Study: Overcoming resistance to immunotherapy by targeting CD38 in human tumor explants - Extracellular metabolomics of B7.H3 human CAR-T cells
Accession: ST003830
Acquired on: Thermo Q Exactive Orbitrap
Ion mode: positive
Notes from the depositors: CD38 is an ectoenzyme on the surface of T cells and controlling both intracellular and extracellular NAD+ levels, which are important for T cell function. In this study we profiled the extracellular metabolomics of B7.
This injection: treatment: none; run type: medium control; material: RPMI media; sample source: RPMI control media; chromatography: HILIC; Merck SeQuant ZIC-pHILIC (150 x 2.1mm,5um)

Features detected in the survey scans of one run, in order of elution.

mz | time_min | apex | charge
203.103 | 2.51 | 7.1e5 | -
220.082 | 2.51 | 5.0e5 | -
198.053 | 2.53 | 2.7e6 | -
222.053 | 2.53 | 2.5e6 | -
277.082 | 2.53 | 1.9e6 | 1
300.108 | 2.53 | 6.0e5 | -
255.061 | 2.53 | 4.5e5 | -
233.096 | 2.53 | 4.4e5 | -
85.076 | 2.55 | 1.2e6 | -
109.076 | 2.55 | 7.6e5 | -
198.076 | 2.55 | 5.2e5 | -
222.040 | 2.55 | 4.8e5 | -
155.107 | 2.55 | 4.3e5 | -
84.064 | 2.55 | 4.0e5 | -
169.097 | 2.57 | 3.4e6 | 1
295.093 | 2.57 | 2.8e6 | 1
317.074 | 2.57 | 2.4e6 | 1
138.066 | 2.57 | 1.5e6 | -
138.092 | 2.57 | 1.1e6 | -
227.139 | 2.57 | 7.4e5 | -
218.139 | 2.57 | 6.6e5 | -
175.087 | 2.57 | 6.5e5 | -
205.109 | 2.57 | 5.1e5 | -
218.103 | 2.57 | 4.2e5 | -
156.138 | 2.59 | 1.1e6 | -
208.072 | 2.59 | 9.8e5 | -
112.112 | 2.59 | 6.1e5 | -
243.088 | 2.59 | 5.4e5 | -
169.076 | 2.59 | 5.4e5 | -
285.108 | 2.61 | 6.1e5 | -
110.060 | 2.61 | 6.0e5 | -
304.139 | 2.61 | 5.2e5 | -
271.043 | 2.61 | 3.7e5 | -
243.106 | 2.63 | 3.7e5 | -
197.092 | 2.65 | 2.7e6 | -
127.050 | 2.65 | 1.8e6 | -
153.066 | 2.65 | 1.3e6 | -
182.081 | 2.65 | 9.9e5 | -
168.138 | 2.65 | 6.1e5 | -
113.035 | 2.65 | 6.0e5 | -
